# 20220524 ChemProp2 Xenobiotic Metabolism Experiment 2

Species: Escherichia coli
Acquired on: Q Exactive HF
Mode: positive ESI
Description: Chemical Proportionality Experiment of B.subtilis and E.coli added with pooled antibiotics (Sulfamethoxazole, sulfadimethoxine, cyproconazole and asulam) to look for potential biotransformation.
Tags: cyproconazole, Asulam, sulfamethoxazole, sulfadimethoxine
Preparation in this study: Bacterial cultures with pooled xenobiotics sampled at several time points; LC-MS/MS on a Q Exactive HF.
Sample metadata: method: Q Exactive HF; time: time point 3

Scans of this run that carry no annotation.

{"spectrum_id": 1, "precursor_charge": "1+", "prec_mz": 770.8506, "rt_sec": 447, "peak_list": [[90.9771, 61], [158.9641, 57], [219.0050, 11], [226.9513, 100], [362.9250, 7]]}

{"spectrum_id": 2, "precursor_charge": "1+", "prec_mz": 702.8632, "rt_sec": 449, "peak_list": [[90.9771, 65], [158.9640, 57], [226.9512, 100], [362.9265, 5]]}

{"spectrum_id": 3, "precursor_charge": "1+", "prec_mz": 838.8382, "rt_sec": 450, "peak_list": [[90.9771, 50], [158.9641, 53], [226.9513, 100], [294.9397, 5], [362.9254, 17], [430.9129, 5]]}

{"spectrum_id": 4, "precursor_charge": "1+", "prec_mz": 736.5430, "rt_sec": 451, "peak_list": [[57.0705, 14], [74.0970, 100], [90.9770, 4], [135.0026, 3], [224.1813, 3], [224.2028, 4], [327.0800, 5], [383.1382, 3], [439.2009, 6], [495.2674, 12], [551.3262, 7], [607.3879, 4]]}

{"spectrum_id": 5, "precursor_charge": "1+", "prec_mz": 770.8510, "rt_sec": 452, "peak_list": [[90.9771, 67], [158.9641, 55], [218.9975, 10], [226.9514, 100], [362.9272, 9]]}

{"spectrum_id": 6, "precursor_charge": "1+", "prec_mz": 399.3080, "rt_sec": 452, "peak_list": [[58.8886, 4], [347.9029, 4], [399.3097, 100]]}

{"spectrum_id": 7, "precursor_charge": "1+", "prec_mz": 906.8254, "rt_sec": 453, "peak_list": [[90.9771, 45], [158.9640, 49], [226.9514, 100], [294.9390, 4], [303.3093, 4], [303.3468, 4], [362.9260, 21], [430.9128, 6]]}

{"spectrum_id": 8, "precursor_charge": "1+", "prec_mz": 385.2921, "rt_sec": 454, "peak_list": [[79.0611, 5], [224.8909, 12], [230.9191, 4], [385.2936, 100]]}

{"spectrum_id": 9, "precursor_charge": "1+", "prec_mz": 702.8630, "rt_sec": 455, "peak_list": [[90.9771, 66], [158.9641, 61], [226.9514, 100], [294.9384, 3], [362.9285, 5]]}

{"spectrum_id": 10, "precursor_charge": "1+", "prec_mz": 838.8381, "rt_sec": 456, "peak_list": [[90.9771, 43], [158.9641, 46], [218.7865, 11], [226.9514, 100], [294.9383, 5], [362.9263, 15], [430.9122, 4]]}

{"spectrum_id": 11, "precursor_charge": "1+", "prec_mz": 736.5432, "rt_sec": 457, "peak_list": [[57.0706, 14], [74.0970, 100], [90.9773, 4], [158.9639, 3], [224.2003, 6], [226.9521, 4], [327.0791, 3], [383.1392, 5], [439.2012, 5], [495.2688, 10], [551.3267, 6]]}

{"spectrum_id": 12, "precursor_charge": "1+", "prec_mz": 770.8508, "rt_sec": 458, "peak_list": [[90.9771, 60], [158.9641, 57], [219.0023, 10], [226.9514, 100], [294.9393, 4], [362.9266, 10]]}

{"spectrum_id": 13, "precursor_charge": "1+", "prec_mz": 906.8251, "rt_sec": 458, "peak_list": [[90.9771, 44], [158.9641, 50], [221.1687, 8], [226.9513, 100], [294.9388, 6], [362.9255, 17], [430.9148, 9]]}

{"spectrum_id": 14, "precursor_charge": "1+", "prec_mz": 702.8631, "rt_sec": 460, "peak_list": [[90.9771, 74], [158.9640, 62], [226.9513, 100], [362.9257, 4]]}

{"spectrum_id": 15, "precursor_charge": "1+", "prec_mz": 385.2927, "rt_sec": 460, "peak_list": [[217.9114, 64], [303.3148, 11], [303.3490, 5], [385.2927, 100]]}

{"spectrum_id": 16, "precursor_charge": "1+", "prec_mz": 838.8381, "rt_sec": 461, "peak_list": [[90.9771, 43], [158.9640, 46], [226.9513, 100], [294.9369, 4], [362.9260, 17], [430.9121, 5]]}

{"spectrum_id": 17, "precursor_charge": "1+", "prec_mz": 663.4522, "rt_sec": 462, "peak_list": [[55.0282, 4], [57.0706, 28], [129.9878, 4], [136.0617, 40], [137.0654, 4], [224.8674, 4], [224.8888, 5], [251.0470, 4], [327.0775, 48], [383.1403, 60], [439.2023, 72], [495.2656, 100], [551.3300, 38], [607.3881, 8], [616.6777, 4]]}

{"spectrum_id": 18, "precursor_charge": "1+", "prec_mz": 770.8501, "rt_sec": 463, "peak_list": [[90.9771, 53], [158.9640, 60], [226.9512, 100], [294.9378, 4], [362.9256, 10]]}

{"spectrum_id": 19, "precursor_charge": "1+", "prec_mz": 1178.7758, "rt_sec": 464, "peak_list": [[90.9771, 27], [158.9639, 40], [218.9924, 20], [226.9265, 5], [226.9513, 100], [294.9380, 8], [303.3215, 4], [362.9254, 29], [430.9149, 30], [495.8466, 3], [498.9007, 6], [566.8835, 3], [647.8134, 3], [665.4304, 3]]}

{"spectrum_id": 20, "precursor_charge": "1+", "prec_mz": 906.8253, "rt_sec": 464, "peak_list": [[90.9770, 46], [158.9641, 51], [226.9512, 100], [294.9390, 4], [303.3480, 4], [362.9251, 23], [430.9128, 8]]}

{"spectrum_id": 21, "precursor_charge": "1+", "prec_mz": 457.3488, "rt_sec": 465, "peak_list": [[184.8881, 7], [217.9894, 38], [218.0163, 19], [303.3411, 6], [457.3513, 100]]}

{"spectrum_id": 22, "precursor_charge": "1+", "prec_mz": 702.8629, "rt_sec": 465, "peak_list": [[90.9771, 70], [158.9640, 63], [218.7917, 7], [226.9513, 100], [362.9255, 6]]}

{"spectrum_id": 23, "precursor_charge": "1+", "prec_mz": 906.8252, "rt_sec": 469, "peak_list": [[90.9771, 48], [158.9640, 54], [226.9514, 100], [294.9370, 4], [303.3280, 9], [362.9264, 20], [430.9106, 7]]}

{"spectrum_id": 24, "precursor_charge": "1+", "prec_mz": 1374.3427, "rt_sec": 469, "peak_list": [[154.8171, 3], [158.9636, 4], [226.9526, 15], [299.0628, 3], [303.3276, 12], [623.7197, 3], [722.1545, 4], [782.8326, 3], [1055.1423, 3], [1374.3402, 100]]}

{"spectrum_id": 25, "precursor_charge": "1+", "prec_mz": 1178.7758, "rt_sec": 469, "peak_list": [[90.9770, 21], [158.9641, 34], [226.9514, 100], [294.9385, 5], [362.9267, 28], [430.9130, 35], [498.8993, 5]]}

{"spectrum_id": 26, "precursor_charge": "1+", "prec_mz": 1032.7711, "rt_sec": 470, "peak_list": [[80.9483, 19], [90.9772, 39], [158.9634, 40], [216.9228, 54], [222.7499, 21], [226.9515, 100], [243.0234, 5], [314.9537, 6], [352.8985, 26], [362.9254, 14], [420.8846, 21], [430.9120, 7], [589.3433, 5], [676.3920, 6], [872.0400, 6]]}

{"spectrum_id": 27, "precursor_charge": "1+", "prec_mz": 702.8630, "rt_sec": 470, "peak_list": [[90.9771, 72], [158.9641, 65], [226.9512, 100], [362.9249, 5]]}

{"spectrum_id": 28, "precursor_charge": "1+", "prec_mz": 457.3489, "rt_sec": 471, "peak_list": [[66.9220, 6], [157.8832, 6], [184.8895, 9], [217.9483, 15], [217.9744, 54], [443.7331, 6], [457.3515, 100]]}

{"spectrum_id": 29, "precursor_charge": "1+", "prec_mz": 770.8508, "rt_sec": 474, "peak_list": [[90.9771, 64], [158.9640, 60], [220.1492, 5], [226.9512, 100], [294.9381, 3], [362.9248, 9]]}

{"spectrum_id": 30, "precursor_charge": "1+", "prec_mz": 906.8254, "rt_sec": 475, "peak_list": [[90.9771, 43], [158.9641, 49], [226.9512, 100], [294.9384, 5], [303.3496, 3], [362.9260, 21], [430.9112, 9]]}

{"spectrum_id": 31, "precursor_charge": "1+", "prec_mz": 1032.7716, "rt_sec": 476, "peak_list": [[80.9481, 19], [90.9771, 38], [142.0399, 5], [149.0178, 6], [158.9640, 50], [216.9225, 53], [226.9516, 100], [303.3441, 10], [352.8966, 34], [362.9250, 16], [420.8825, 21], [430.9146, 9], [488.8715, 8], [733.2482, 6]]}

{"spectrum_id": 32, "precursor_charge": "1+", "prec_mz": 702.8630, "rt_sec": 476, "peak_list": [[90.9771, 74], [158.9639, 67], [217.8467, 7], [226.9512, 100], [362.9260, 5]]}

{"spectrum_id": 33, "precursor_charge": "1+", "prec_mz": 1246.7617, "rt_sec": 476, "peak_list": [[90.9770, 17], [158.9641, 30], [226.9513, 100], [294.9383, 6], [303.3290, 4], [362.9267, 28], [430.9124, 32], [498.8995, 9], [566.8874, 4]]}

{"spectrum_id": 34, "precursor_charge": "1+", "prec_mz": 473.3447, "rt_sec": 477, "peak_list": [[64.9781, 6], [132.9870, 7], [303.3492, 8], [473.3441, 100]]}

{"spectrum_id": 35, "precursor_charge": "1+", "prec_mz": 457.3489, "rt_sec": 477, "peak_list": [[133.1302, 5], [184.8882, 16], [224.8817, 13], [252.8751, 6], [457.3512, 100]]}

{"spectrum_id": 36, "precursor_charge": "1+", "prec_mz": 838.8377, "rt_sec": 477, "peak_list": [[90.9771, 45], [158.9641, 47], [226.9513, 100], [294.9374, 5], [362.9258, 17], [430.9148, 5]]}

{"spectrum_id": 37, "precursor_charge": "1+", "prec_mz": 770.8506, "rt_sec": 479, "peak_list": [[90.9771, 60], [158.9640, 54], [226.9513, 100], [294.9380, 3], [362.9260, 10]]}

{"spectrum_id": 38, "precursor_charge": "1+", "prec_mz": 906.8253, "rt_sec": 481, "peak_list": [[90.9771, 45], [158.9640, 49], [226.9513, 100], [294.9386, 6], [362.9260, 20], [430.9134, 7]]}

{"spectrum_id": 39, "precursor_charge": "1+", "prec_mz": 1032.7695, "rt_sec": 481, "peak_list": [[80.9485, 15], [90.9771, 44], [158.9640, 39], [216.9226, 56], [226.9512, 100], [294.9379, 3], [303.3153, 3], [352.8971, 26], [362.9258, 11], [420.8857, 21], [430.9086, 7], [488.8682, 3]]}

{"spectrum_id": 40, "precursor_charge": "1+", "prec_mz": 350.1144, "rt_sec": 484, "peak_list": [[121.9665, 3], [227.0349, 11], [228.0190, 10], [229.0140, 12], [268.0616, 100], [309.0876, 16]]}

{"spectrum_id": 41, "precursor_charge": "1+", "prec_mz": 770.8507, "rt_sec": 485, "peak_list": [[90.9770, 57], [158.9639, 54], [220.2003, 4], [226.9512, 100], [294.9383, 3], [362.9261, 9]]}

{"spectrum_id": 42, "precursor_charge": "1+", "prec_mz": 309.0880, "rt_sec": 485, "peak_list": [[90.9772, 21], [121.9663, 6], [138.9929, 5], [186.9928, 6], [204.0196, 5], [210.0085, 5], [227.0353, 18], [228.0194, 23], [229.0144, 20], [251.0353, 6], [268.0617, 100], [309.0893, 4]]}

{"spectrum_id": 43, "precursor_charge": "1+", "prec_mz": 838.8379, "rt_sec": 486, "peak_list": [[90.9771, 44], [158.9638, 57], [188.9126, 3], [198.1199, 4], [226.9263, 6], [226.9514, 100], [294.9375, 7], [362.9248, 20], [409.0515, 3], [430.9093, 5]]}

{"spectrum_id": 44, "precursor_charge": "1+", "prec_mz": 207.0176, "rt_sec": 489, "peak_list": [[115.9643, 100], [116.9720, 10], [133.9747, 51], [156.9906, 7], [165.1134, 4], [165.9909, 4], [184.0015, 12]]}

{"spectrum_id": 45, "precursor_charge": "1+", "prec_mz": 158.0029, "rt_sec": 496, "peak_list": [[72.0813, 5], [75.9359, 7], [78.9975, 9], [97.0079, 35], [106.9922, 23], [113.0598, 5], [116.9618, 6], [125.0026, 100], [134.9722, 9], [148.0184, 5]]}

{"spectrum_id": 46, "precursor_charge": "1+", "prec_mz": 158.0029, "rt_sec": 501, "peak_list": [[78.9976, 8], [97.0080, 35], [106.9922, 23], [125.0026, 100], [148.0185, 4]]}

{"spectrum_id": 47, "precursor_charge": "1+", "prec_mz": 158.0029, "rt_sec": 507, "peak_list": [[78.9975, 9], [97.0079, 39], [106.9922, 24], [125.0026, 100], [148.0184, 4]]}

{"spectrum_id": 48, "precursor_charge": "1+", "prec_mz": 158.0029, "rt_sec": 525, "peak_list": [[72.0814, 4], [78.9975, 8], [97.0080, 35], [106.9922, 23], [125.0026, 100]]}

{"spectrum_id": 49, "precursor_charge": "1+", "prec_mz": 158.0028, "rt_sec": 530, "peak_list": [[72.0813, 3], [78.9975, 10], [97.0079, 35], [106.9922, 23], [113.0601, 3], [125.0025, 100], [148.0179, 3]]}

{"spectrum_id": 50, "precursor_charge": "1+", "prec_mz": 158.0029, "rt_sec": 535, "peak_list": [[72.0814, 4], [78.9975, 8], [97.0079, 35], [106.9922, 22], [113.0601, 4], [125.0025, 100], [148.0184, 3]]}

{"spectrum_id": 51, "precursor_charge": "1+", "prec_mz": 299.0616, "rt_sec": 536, "peak_list": [[55.0519, 5], [90.1116, 5], [224.8175, 16], [283.0294, 20], [299.0614, 100]]}
